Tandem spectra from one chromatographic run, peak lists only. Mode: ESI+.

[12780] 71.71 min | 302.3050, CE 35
* 284.411; 440
* 285.282; 999

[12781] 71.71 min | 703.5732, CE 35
* 685.476; 999
* 686.569; 294

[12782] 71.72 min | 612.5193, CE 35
* 284.315; 81
* 302.336; 999

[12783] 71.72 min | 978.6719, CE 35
* 284.584; 274
* 302.360; 999
* 864.442; 258

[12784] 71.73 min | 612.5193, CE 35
* 302.324; 999
* 313.275; 42
* 327.112; 52
* 455.311; 129
* 577.476; 51
* 581.291; 169
* 595.403; 85
* 604.920; 80

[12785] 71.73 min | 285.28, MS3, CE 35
* 95.172; 48
* 96.971; 59
* 108.913; 77
* 112.003; 45
* 255.327; 372
* 267.234; 999
* 268.321; 128

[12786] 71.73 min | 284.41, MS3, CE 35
* 82.834; 84
* 94.846; 76
* 109.055; 336
* 111.058; 48
* 123.075; 107
* 136.965; 113
* 226.305; 50
* 254.324; 319
* 266.412; 999
* 267.216; 543
* 268.114; 58

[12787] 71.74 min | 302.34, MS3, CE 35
* 284.256; 999

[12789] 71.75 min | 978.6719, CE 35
* 302.368; 999
* 559.692; 70
* 599.416; 58
* 734.413; 48
* 881.473; 141
* 897.724; 70
* 960.542; 134

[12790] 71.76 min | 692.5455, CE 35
* 284.314; 94
* 302.276; 999
* 674.199; 49

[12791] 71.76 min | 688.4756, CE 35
* 284.295; 121
* 302.260; 999

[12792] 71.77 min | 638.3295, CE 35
* 536.397; 76
* 554.238; 821
* 584.240; 159
* 602.260; 572
* 619.690; 108
* 620.339; 999

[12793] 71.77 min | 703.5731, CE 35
* 303.348; 51
* 386.046; 44
* 403.470; 97
* 561.453; 41
* 627.523; 46
* 686.652; 999
* 687.661; 452

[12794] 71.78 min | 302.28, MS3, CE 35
* 284.235; 999

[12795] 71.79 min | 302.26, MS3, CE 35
* 284.322; 999

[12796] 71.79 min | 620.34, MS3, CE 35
* 335.356; 49
* 536.419; 192
* 554.345; 999
* 584.214; 205
* 602.239; 426

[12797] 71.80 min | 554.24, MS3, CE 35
* 220.088; 72
* 335.393; 449
* 536.364; 999

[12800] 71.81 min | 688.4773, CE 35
* 284.289; 157
* 302.262; 999

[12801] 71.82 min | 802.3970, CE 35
* 337.233; 42
* 478.287; 57
* 538.395; 144
* 556.359; 999
* 586.272; 280
* 604.160; 89
* 622.267; 68
* 730.519; 61
* 748.274; 130
* 765.696; 103
* 766.348; 533
* 784.221; 979

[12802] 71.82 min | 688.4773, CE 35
* 284.246; 150
* 302.286; 999
* 303.375; 361

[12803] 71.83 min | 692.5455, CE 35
* 302.246; 999
* 303.307; 94
* 673.885; 54

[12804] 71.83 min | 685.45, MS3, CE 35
* 264.342; 534
* 295.583; 414
* 448.736; 302
* 490.395; 68
* 502.488; 999
* 626.405; 953
* 667.736; 50

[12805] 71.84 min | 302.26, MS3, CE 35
* 266.487; 45
* 284.268; 999

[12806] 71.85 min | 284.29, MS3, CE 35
* 94.993; 42
* 121.014; 70
* 150.933; 63
* 254.354; 734
* 266.328; 999
* 267.256; 87

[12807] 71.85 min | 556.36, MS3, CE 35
* 220.050; 148
* 337.267; 278
* 538.406; 999

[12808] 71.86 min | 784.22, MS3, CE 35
* 456.650; 44
* 478.167; 41
* 538.341; 586
* 556.429; 999
* 568.498; 66
* 586.272; 374
* 648.279; 50
* 686.749; 105
* 724.243; 79
* 748.115; 462
* 766.094; 991
* 766.776; 181

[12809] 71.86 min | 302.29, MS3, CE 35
* 284.263; 999

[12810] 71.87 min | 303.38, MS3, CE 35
* 268.433; 49
* 285.372; 999

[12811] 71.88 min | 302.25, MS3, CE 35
* 284.291; 999
* 286.535; 45

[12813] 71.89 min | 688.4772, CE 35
* 284.370; 169
* 302.353; 999

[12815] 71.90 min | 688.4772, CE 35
* 284.296; 130
* 302.291; 999
* 303.277; 90

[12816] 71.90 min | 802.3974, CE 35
* 478.237; 51
* 538.444; 155
* 556.369; 999
* 586.347; 226
* 604.344; 65
* 622.276; 67
* 748.221; 81
* 766.236; 514
* 784.250; 882

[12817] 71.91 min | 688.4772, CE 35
* 284.303; 105
* 285.350; 100
* 302.325; 999
* 303.244; 979
* 304.290; 209

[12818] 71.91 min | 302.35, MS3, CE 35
* 284.266; 999

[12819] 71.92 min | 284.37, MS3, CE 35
* 109.019; 94
* 122.973; 55
* 193.135; 58
* 254.255; 255
* 266.434; 999
* 267.290; 87

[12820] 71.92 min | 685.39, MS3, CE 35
* 264.464; 165
* 368.348; 384
* 457.350; 460
* 502.316; 389
* 502.976; 440
* 626.338; 999
* 642.550; 258

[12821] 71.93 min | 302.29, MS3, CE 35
* 284.261; 999

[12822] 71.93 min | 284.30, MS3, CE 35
* 94.975; 135
* 96.765; 152
* 109.182; 143
* 136.733; 71
* 151.246; 48
* 240.602; 69
* 249.453; 449
* 254.395; 762
* 266.328; 999
* 267.521; 84

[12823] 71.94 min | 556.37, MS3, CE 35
* 220.044; 144
* 337.333; 201
* 538.452; 999

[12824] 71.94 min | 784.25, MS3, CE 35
* 337.434; 146
* 538.371; 370
* 556.157; 841
* 568.431; 262
* 586.305; 643
* 622.285; 179
* 665.588; 67
* 688.650; 72
* 724.834; 68
* 730.593; 222
* 748.260; 118
* 765.770; 67
* 766.393; 999

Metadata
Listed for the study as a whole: food metagenome, blank sample
MS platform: LTQ-FT (Thermo Fisher Scientific)
Sample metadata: organism: food metagenome; food: Bread
Dataset: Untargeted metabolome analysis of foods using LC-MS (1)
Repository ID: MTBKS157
